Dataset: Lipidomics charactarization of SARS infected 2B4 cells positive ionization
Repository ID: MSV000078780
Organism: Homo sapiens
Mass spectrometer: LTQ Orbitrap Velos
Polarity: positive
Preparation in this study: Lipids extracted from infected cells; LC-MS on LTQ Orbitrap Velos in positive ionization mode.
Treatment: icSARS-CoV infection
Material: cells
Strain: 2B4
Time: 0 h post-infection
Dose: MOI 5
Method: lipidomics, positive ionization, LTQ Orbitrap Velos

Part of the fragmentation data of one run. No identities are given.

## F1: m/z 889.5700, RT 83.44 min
# m/z	I
283.0957	320
284.0019	166
285.0491	128
505.3701	402
605.6150	138
618.6696	105
627.6218	229
628.5887	192
629.6241	1000
647.6761	111
758.6628	362
772.6102	167
804.6235	432
871.6246	166

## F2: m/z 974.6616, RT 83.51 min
# m/z	I
627.6104	144
644.5121	214
653.7630	156
654.6783	150
655.6329	229
673.5908	163
677.7853	171
703.7912	324
710.9338	164
786.7072	203
831.7346	179
843.6794	370
914.5228	160
957.7565	1000

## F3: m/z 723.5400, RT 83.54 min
# m/z	I
249.2749	63
364.3256	98
365.2533	133
386.2766	79
515.4267	68
597.3770	86
599.5272	1000
625.6869	89
663.6334	135
664.5793	245
680.5267	66
705.5117	216
706.4604	274
714.6978	75

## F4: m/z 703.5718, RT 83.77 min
# m/z	I
184.0109	1000
364.2188	127
365.3656	65
685.6526	176

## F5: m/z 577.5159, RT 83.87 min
# m/z	I
123.0603	33
135.0089	55
137.0534	35
149.0959	30
151.1618	38
163.2063	31
239.1850	191
247.1955	105
265.2000	407
266.1842	29
321.2633	132
503.5023	91
569.0420	68
577.5109	1000

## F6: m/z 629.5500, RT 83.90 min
# m/z	I
189.1877	44
267.2799	67
271.1660	136
289.2021	78
341.2764	1000
342.2721	479
343.3398	308
345.3152	268
555.4998	52
612.5433	49

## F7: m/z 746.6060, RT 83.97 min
# m/z	I
184.0099	1000
605.5591	920
606.4918	56
703.4922	300
729.3895	99

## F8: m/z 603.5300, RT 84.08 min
# m/z	I
149.1304	48
163.1728	45
247.2461	120
263.2118	75
265.1970	615
313.3041	51
319.2924	116
321.3048	198
341.3267	326
347.3665	46
529.6398	91
585.6094	89
586.4879	46
603.5367	1000

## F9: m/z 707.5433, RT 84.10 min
# m/z	I
184.0826	1000
185.1397	208
186.0399	65
284.2902	49
410.5032	44
483.4763	46
581.3340	115
592.5272	146
637.6648	88
690.6345	71

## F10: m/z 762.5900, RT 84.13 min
# m/z	I
184.0087	1000
184.9977	235
186.1003	72
378.2855	43
577.5978	231
744.6843	114

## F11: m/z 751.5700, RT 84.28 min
# m/z	I
277.3298	134
361.3472	209
362.4105	179
364.2037	1000
365.2773	873
387.3377	400
388.3034	305
390.3030	662
391.3417	415
393.3784	400
610.5924	365
627.6003	382
733.7108	630
751.5795	285

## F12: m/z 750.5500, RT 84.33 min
# m/z	I
359.1320	70
361.3019	169
364.2588	1000
365.2899	73
366.4249	45
387.2906	423
390.2721	564
391.7495	80
392.3770	130
609.5322	150
626.6015	42
732.6172	310

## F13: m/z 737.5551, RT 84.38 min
# m/z	I
184.0185	84
263.2584	1000
475.2585	118
497.3585	69
519.3911	69
558.5488	59
606.4549	84
610.6226	59
613.5837	133
644.4404	71
663.4103	198
677.6965	85
719.4656	167
720.1342	120

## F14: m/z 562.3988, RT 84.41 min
# m/z	I
255.2110	338
279.2874	271
280.2784	340
308.2975	309
362.2669	367
380.2461	295
403.4008	301
477.1623	416
502.2291	370
503.0794	293
506.3772	383
543.7405	416
544.5731	1000
545.3514	662

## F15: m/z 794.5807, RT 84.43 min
# m/z	I
184.0041	520
459.3221	169
495.4755	258
521.5572	437
522.5664	98
523.4941	1000
535.5950	123
549.5811	465
551.4729	133
653.6475	944
735.5688	287
776.7208	135
777.5751	183
794.5782	467

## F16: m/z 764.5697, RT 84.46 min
# m/z	I
184.1317	122
185.0471	95
387.3607	172
493.5293	231
507.4329	155
519.3912	85
521.2709	77
579.5005	206
623.5903	1000
686.8386	75
705.6777	139
721.4675	86
747.5722	180
764.5807	129

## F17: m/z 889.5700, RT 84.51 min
# m/z	I
283.0850	625
285.0444	106
505.2545	328
606.5686	108
607.8171	227
628.5862	179
629.6506	1000
633.6146	175
758.5745	679
772.6451	120
777.0741	113
804.6351	302
871.6836	394
872.6326	188

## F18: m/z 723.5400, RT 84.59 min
# m/z	I
249.3152	156
364.3277	123
365.3371	151
577.6243	83
597.6084	110
599.5918	1000
600.8270	85
608.5778	60
625.5797	96
663.4765	141
664.4108	354
680.5792	78
705.9880	188
706.6215	321

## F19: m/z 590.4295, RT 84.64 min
# m/z	I
530.4146	75
531.4939	48
572.7427	116
573.3931	1000

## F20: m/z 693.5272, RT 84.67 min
# m/z	I
173.1182	581
184.0215	1000
269.8615	565
299.2358	315
357.3492	332
558.0944	653
560.0381	565
569.6058	487
608.8419	310
637.5248	804
649.1865	350
675.7167	976
676.5323	512
685.1381	411

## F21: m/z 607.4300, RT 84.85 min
# m/z	I
265.2340	137
266.2840	123
267.2732	163
268.2119	41
321.3838	42
495.3326	99
551.3364	1000
589.4894	73

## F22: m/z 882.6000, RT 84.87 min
# m/z	I
282.9720	290
287.0214	451
580.7267	322
581.6602	394
600.5609	301
601.5861	186
608.5743	199
609.6556	253
622.5959	1000
623.5507	332
625.5966	222
795.6620	187
797.7205	245
864.4142	197

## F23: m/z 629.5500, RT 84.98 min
# m/z	I
189.1601	46
267.1863	52
271.2920	93
289.2531	74
341.2603	1000
342.2334	365
343.2561	195
345.2184	208
612.5428	45

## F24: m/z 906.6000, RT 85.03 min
# m/z	I
551.2628	209
577.6830	533
579.3004	409
604.9961	510
605.7134	574
607.6124	1000
624.6352	253
633.5980	313
635.6871	156
646.5060	559
819.6674	142
821.5345	873
822.1364	160
890.0287	285

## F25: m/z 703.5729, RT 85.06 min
# m/z	I
184.0102	1000
364.3196	100
365.3300	115
463.0845	41
685.6557	166

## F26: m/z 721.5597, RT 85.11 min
# m/z	I
184.1066	666
185.0062	146
386.3319	90
469.2253	120
578.4323	50
595.3362	1000
596.4385	94
597.5809	321
601.7226	78
606.3810	953
661.5012	809
703.6468	225
704.5827	653
709.8788	81

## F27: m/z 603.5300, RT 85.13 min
# m/z	I
135.1443	132
149.0895	109
163.1317	122
247.2460	214
263.1783	208
265.1938	1000
266.2278	85
319.2125	162
321.2716	271
339.3748	108
341.2998	487
347.3524	112
529.5485	287
586.4224	82

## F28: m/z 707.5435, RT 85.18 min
# m/z	I
184.0375	1000
185.0778	149
469.2125	52
581.4480	100
583.5641	127
592.5629	48
621.5008	60
651.1926	41
665.3158	52
684.1465	42
690.1508	115
696.3378	61

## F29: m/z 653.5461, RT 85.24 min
# m/z	I
159.1314	478
161.0998	321
171.0530	299
187.0949	289
213.0533	473
250.9829	279
267.2649	322
313.2753	555
341.2595	881
342.3070	305
367.2798	710
369.3447	1000
635.5729	839
636.4943	621

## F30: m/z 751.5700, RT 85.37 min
# m/z	I
277.2625	260
356.8142	148
362.2645	313
364.3320	793
365.2818	751
385.4495	148
387.2216	481
388.3049	673
390.3287	701
391.3493	422
610.4523	175
627.5493	604
708.5886	170
733.6447	1000

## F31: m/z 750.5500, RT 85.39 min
# m/z	I
266.2363	59
359.2830	90
361.1987	225
364.2799	1000
365.2753	49
366.3985	48
387.3376	513
390.3287	768
392.3070	297
609.5522	132
626.6695	120
707.6772	90
732.6884	439
733.7966	45

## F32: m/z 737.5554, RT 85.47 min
# m/z	I
263.2383	1000
301.2537	198
309.2967	132
475.3881	262
583.5801	120
586.7227	206
591.7944	183
601.5540	134
613.5292	112
625.6719	100
663.4968	517
677.4988	105
719.6317	245
720.5704	171

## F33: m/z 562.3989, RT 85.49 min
# m/z	I
228.1574	227
246.2390	215
277.9251	273
312.3512	251
326.4032	311
355.7674	409
502.5634	263
518.5589	222
526.5164	393
535.2332	394
540.0847	323
544.4761	774
545.4453	738
554.0037	1000

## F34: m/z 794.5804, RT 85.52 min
# m/z	I
184.0579	434
437.3005	168
457.2844	144
459.2632	204
495.4935	342
509.4827	309
521.5247	504
523.4836	1000
535.5361	217
537.6033	358
549.5912	491
653.5301	695
735.5605	476
777.6023	272

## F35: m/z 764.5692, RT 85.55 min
# m/z	I
184.0108	195
378.2675	322
478.3392	102
493.2838	238
521.6173	198
547.1947	82
575.6124	86
579.6408	179
623.5074	1000
705.2891	108
707.1872	98
721.5186	115
729.8510	87
746.5848	150

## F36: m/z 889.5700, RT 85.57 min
# m/z	I
283.0011	255
284.0119	110
505.2805	362
506.3302	98
589.7589	126
590.6437	122
627.5250	110
628.6918	131
629.6577	1000
647.4741	177
758.7561	208
804.5065	212
829.1492	96
872.5955	171

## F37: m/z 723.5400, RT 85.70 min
# m/z	I
328.3649	78
360.2455	70
364.3318	136
373.3320	60
405.2181	56
564.5416	66
597.3986	102
599.5245	1000
608.4111	74
625.4927	93
664.5510	279
681.5907	95
705.5669	234
706.5485	340

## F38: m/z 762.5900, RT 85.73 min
# m/z	I
183.9824	1000
185.0463	235
186.0392	81
385.3578	50
577.5218	380

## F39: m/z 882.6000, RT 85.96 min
# m/z	I
283.1034	275
286.9565	344
579.5590	141
580.6347	230
581.5771	288
599.6299	357
600.6016	193
601.6001	230
609.6661	170
621.5089	235
622.5338	1000
623.5601	263
797.5256	155
820.5940	140

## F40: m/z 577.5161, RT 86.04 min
# m/z	I
163.1388	20
165.1890	25
237.2541	31
239.1509	134
247.2351	85
265.2034	299
297.3565	19
313.3071	38
321.2507	106
341.3598	24
503.5247	86
521.5158	27
569.0547	64
577.5217	1000

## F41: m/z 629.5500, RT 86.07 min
# m/z	I
271.2504	100
289.2365	66
341.2539	1000
342.2822	354
343.2822	274
345.2640	246
629.5504	260

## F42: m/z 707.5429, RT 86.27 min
# m/z	I
184.1068	1000
185.1330	314
434.4586	57
561.6365	88
580.3218	72
581.4427	122
583.6644	130
592.3432	176
595.4826	77
609.8555	61
620.5969	63
637.1710	64
689.6140	175
690.5674	101

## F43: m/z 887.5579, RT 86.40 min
# m/z	I
282.9671	676
341.3747	42
605.6483	285
627.5429	1000
628.6032	62

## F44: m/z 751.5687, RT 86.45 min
# m/z	I
356.9256	146
362.2826	294
364.2445	1000
365.2950	715
387.3237	713
388.2934	360
390.3342	847
391.3460	829
627.4877	394
693.2831	165
709.5643	159
714.5020	209
733.5831	795
734.4991	155

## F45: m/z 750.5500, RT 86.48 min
# m/z	I
266.3117	52
359.4241	68
361.2957	258
364.2617	1000
366.0469	93
387.2759	455
390.3106	742
392.2631	143
609.6386	96
626.7732	70
707.7176	49
732.6420	268
733.7775	58

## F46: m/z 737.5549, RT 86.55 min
# m/z	I
184.0889	129
263.2834	1000
409.2255	153
473.2416	195
520.3193	138
598.0945	165
601.4283	181
625.5861	201
663.4336	427
677.4331	129
683.5243	134
702.5605	233
707.0865	150
719.5620	319

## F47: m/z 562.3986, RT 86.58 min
# m/z	I
249.2277	205
251.2451	202
277.3249	198
279.3026	341
306.1416	328
475.2434	237
495.2737	276
505.4975	214
517.6016	321
527.3286	304
534.8999	343
544.5444	755
545.3804	1000
553.2783	288

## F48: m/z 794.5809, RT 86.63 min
# m/z	I
184.0006	410
198.9375	141
457.3314	175
459.3265	189
495.3875	241
521.5098	348
523.4849	733
535.5988	222
537.5539	244
549.4853	246
551.6219	147
653.5552	1000
735.5782	278
777.4813	157

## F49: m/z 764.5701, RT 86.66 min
# m/z	I
184.0790	113
186.0579	102
378.4162	321
404.3544	82
493.5214	388
519.4962	190
521.4527	103
579.6307	207
623.5059	1000
640.5038	92
705.5940	138
734.5041	150
746.5834	109
747.5310	229

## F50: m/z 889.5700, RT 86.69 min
# m/z	I
283.0433	515
284.1511	252
407.2240	130
505.3196	469
590.7599	116
605.5915	293
607.6243	346
629.5331	1000
758.6219	829
772.5384	251
798.9744	138
804.7309	168
871.4226	236
872.7360	474

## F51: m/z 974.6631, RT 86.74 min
# m/z	I
575.5712	373
627.6083	876
628.4427	375
631.6682	1000
655.5740	620
675.7421	440
689.6930	571
703.6040	374
717.7076	785
718.7306	517
783.7098	441
843.5110	854
900.6986	542
957.6319	624

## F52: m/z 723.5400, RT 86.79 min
# m/z	I
364.2677	134
415.3352	49
577.4266	49
597.4905	117
599.4877	1000
604.4296	58
606.8648	77
625.6415	122
662.5883	51
663.8398	65
664.5235	134
681.4055	86
705.7008	163
706.4443	86

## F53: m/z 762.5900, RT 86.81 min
# m/z	I
184.0006	1000
185.0336	176
186.0664	87
577.6027	254
744.6656	72
745.5468	50

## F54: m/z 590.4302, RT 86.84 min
# m/z	I
447.3568	44
530.6369	40
572.7794	124
573.4160	1000

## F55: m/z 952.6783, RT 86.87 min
# m/z	I
306.2487	167
336.2194	152
511.2918	158
603.5315	150
605.5679	701
607.6003	146
625.4091	151
652.9654	228
692.5084	173
693.7609	164
716.7823	229
816.7862	146
899.7756	246
935.8101	1000

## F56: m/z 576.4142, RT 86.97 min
# m/z	I
179.2174	112
265.2344	397
305.1361	179
319.2074	148
321.3674	152
335.1923	178
396.4761	133
441.0436	138
475.4148	188
486.4443	120
517.3327	197
558.5204	229
559.4263	1000
567.5774	259

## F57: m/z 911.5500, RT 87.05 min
# m/z	I
282.9404	292
629.6068	187
650.5747	117
651.5347	1000
669.5652	73

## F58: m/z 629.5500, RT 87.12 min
# m/z	I
267.3011	68
271.2332	109
289.3121	67
341.2922	1000
342.3617	347
343.3049	204
345.3408	213

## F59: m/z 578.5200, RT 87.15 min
# m/z	I
135.1122	256
239.2000	436
240.2784	617
247.2131	425
265.2231	1000
266.3188	742
322.3362	261
453.2530	283
504.4563	367
533.4818	311
560.4487	300
561.3885	235
569.6978	360
570.8447	315

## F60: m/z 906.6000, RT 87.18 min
# m/z	I
282.9770	128
577.6757	129
578.9634	177
579.6990	194
604.6375	154
605.6933	1000
606.7370	179
607.7181	357
633.6487	302
635.7999	149
646.5261	274
808.8177	213
821.5536	955
889.8455	345
